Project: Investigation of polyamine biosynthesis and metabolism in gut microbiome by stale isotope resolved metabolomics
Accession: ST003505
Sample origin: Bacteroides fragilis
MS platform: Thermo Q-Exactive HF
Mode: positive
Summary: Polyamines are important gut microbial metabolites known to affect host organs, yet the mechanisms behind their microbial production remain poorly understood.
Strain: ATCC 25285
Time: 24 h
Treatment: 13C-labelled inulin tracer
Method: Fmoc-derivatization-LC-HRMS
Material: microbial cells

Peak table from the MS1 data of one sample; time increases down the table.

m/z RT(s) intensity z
267.2683 965 2.7e6 -
387.2755 965 2.3e6 2
386.2753 965 1.5e6 2
126.1028 966 2.4e6 -
163.0979 966 2.3e6 -
137.0823 966 9.0e5 -
554.3753 966 8.0e5 -
110.0716 967 4.5e6 1
111.0920 967 3.4e6 -
140.0819 967 1.9e6 -
149.0823 967 1.4e6 -
109.0764 967 9.5e5 -
190.1088 967 8.9e5 -
192.1245 967 8.4e5 -
590.3242 967 8.3e5 1
574.3504 968 1.6e6 1
97.0765 968 3.3e6 -
112.0873 968 3.1e6 1
126.1028 968 2.8e6 -
87.0922 968 2.1e6 -
151.0980 968 2.0e6 1
153.1136 968 1.9e6 -
136.0870 968 1.5e6 -
113.0713 968 1.4e6 -
128.1184 968 1.4e6 -
138.1026 968 1.2e6 -
98.0718 968 1.2e6 -
165.1136 968 1.2e6 -
155.1292 968 9.4e5 -
99.0921 968 8.7e5 -
95.0609 968 8.5e5 -
421.2925 969 9.3e5 1
139.9880 970 5.9e6 1
596.5976 970 2.4e6 1
113.9640 970 1.5e6 -
553.3718 970 1.4e6 -
399.3106 970 1.3e6 -
534.3579 970 1.2e6 -
563.4647 970 1.2e6 -
101.0714 970 2.7e6 -
685.4355 970 2.1e6 1
99.0558 970 1.9e6 -
123.0793 974 3.4e6 -
82.0531 974 1.0e6 -
81.0453 975 2.1e6 -
99.0557 975 1.5e6 -
562.3502 975 8.9e5 1
110.0203 976 2.7e6 -
122.0715 976 2.1e6 -
111.0206 978 8.1e6 -
496.3422 979 5.9e6 1
518.3242 979 5.8e6 1
319.2996 979 3.8e6 1
663.4535 979 3.3e6 -
256.2635 979 2.5e6 1
474.2982 979 1.6e6 -
87.0922 982 2.0e6 -
83.0610 983 8.2e6 -
110.0716 983 4.3e6 -
111.0920 983 2.3e6 -
122.0715 983 2.1e6 -
664.4569 983 1.7e6 -
113.0713 983 1.1e6 -
99.0557 984 1.5e6 -
114.0916 984 1.2e6 -
123.0793 984 4.6e6 1
81.0453 984 2.9e6 1
298.2741 990 1.5e6 1
114.0916 990 1.2e6 1
111.0205 990 4.9e6 -
520.3426 990 2.7e6 1
94.0455 990 1.1e6 -
522.3489 990 8.3e5 1
95.0443 994 1.3e6 -
94.5457 994 9.8e5 -
130.1592 994 3.6e6 -
83.0379 994 9.5e5 -
83.5364 996 2.3e6 -
125.9864 996 5.7e6 -
84.9602 997 2.6e6 -
81.5212 998 7.1e6 -
95.0443 998 3.8e6 -
323.2563 998 1.8e6 2
85.0766 998 5.7e6 -
319.3359 998 9.9e5 -
173.0673 999 1.4e6 -
146.0299 999 8.5e5 -
164.0669 1000 1.9e6 -
95.0443 1000 4.8e6 -
83.5364 1000 4.8e6 -
83.0381 1000 3.8e6 -
94.5459 1000 3.7e6 -
331.2450 1000 2.8e6 2
181.0285 1000 2.1e6 -
208.1535 1000 1.0e6 2
165.0510 1000 8.9e5 -
300.1615 1000 8.2e5 -
279.6483 1001 5.2e6 2
169.0459 1001 4.3e6 -
147.5161 1001 2.9e6 -
94.5470 1001 2.3e6 -
392.2304 1001 2.0e6 2
131.0549 1001 1.7e6 -
280.6517 1001 1.6e6 2
290.2185 1001 1.0e6 2
91.5429 1002 3.5e6 -
310.7316 1002 3.2e6 2
103.0508 1002 1.1e6 -
216.9507 1002 8.6e5 -
441.2888 1002 2.1e6 1
82.0144 1003 4.7e6 -
125.0381 1003 2.8e6 -
128.0194 1003 2.1e6 -
90.5222 1003 1.0e6 -
102.0298 1003 8.3e5 -
239.9666 1003 4.2e6 -
257.9772 1003 3.1e6 1
140.0020 1003 2.0e6 -
184.0283 1003 1.1e6 -
102.0383 1003 9.0e5 -
85.0766 1004 4.0e6 -
209.1614 1004 1.5e6 -
203.0340 1004 1.0e6 -
124.5444 1004 1.0e6 -
338.3417 1004 5.0e6 1
162.0074 1004 2.8e6 -
219.6483 1004 1.7e6 2
282.2792 1004 1.6e6 -
293.1067 1004 8.3e5 -
250.9388 1004 8.2e5 -
232.9282 1005 4.4e6 -
110.0090 1005 2.0e6 -
100.0248 1005 1.2e6 -
136.0081 1005 1.1e6 -
92.0374 1005 9.8e5 -
100.5296 1005 9.4e5 -
362.8860 1005 8.6e5 -
119.5470 1006 3.7e6 -
140.0020 1006 2.2e6 -
132.9029 1006 1.3e6 -
134.9916 1006 1.2e6 -
100.0332 1006 6.7e6 -
112.0183 1006 3.6e6 -
100.5104 1006 1.9e6 -
91.5244 1006 1.6e6 -
103.0323 1006 1.1e6 -
155.5048 1007 7.3e6 2
114.4977 1007 6.9e6 -
273.9547 1007 6.4e6 1
139.9880 1007 6.1e6 -
79.0185 1007 4.6e6 -
296.9708 1007 4.3e6 -
113.5471 1007 3.6e6 -
102.5330 1007 2.8e6 -
184.9857 1007 2.5e6 -
82.0229 1007 2.5e6 -
91.0249 1007 2.5e6 -
280.9932 1007 2.4e6 1
124.0413 1007 2.3e6 -
131.0549 1007 2.2e6 -
141.0510 1007 2.2e6 1
129.9793 1007 2.0e6 -
171.0058 1007 1.8e6 -
208.0394 1007 1.8e6 -
123.0489 1007 1.5e6 -
111.5380 1007 1.5e6 -
385.9019 1007 1.4e6 -
153.0329 1007 1.3e6 -
152.0359 1007 1.3e6 -
105.4924 1007 1.3e6 -
320.9373 1007 1.3e6 -
225.0547 1007 1.2e6 -
172.0281 1007 1.2e6 -
271.9165 1007 1.2e6 -
213.0547 1007 1.1e6 -
146.4997 1007 1.0e6 -
214.9558 1007 9.8e5 -
238.9432 1007 8.3e5 -
111.5411 1007 6.1e6 -
279.9107 1007 4.4e6 -
281.9076 1007 3.1e6 -
101.5280 1007 2.8e6 -
123.5029 1007 2.1e6 -
93.9846 1007 1.9e6 -
173.9294 1007 1.9e6 -
113.0359 1007 1.8e6 -
125.0550 1007 1.6e6 -
240.1615 1007 1.5e6 2
112.9788 1007 1.4e6 -
154.0050 1007 1.2e6 -
135.0107 1007 1.2e6 -
124.0871 1007 1.1e6 -
90.5302 1007 1.1e6 -
100.0303 1007 1.1e6 -
186.9811 1007 1.0e6 -
156.9908 1007 8.6e5 -
167.4882 1007 8.5e5 -
113.9640 1008 2.3e6 -
85.0766 1008 2.0e6 -
130.0080 1008 1.6e6 -
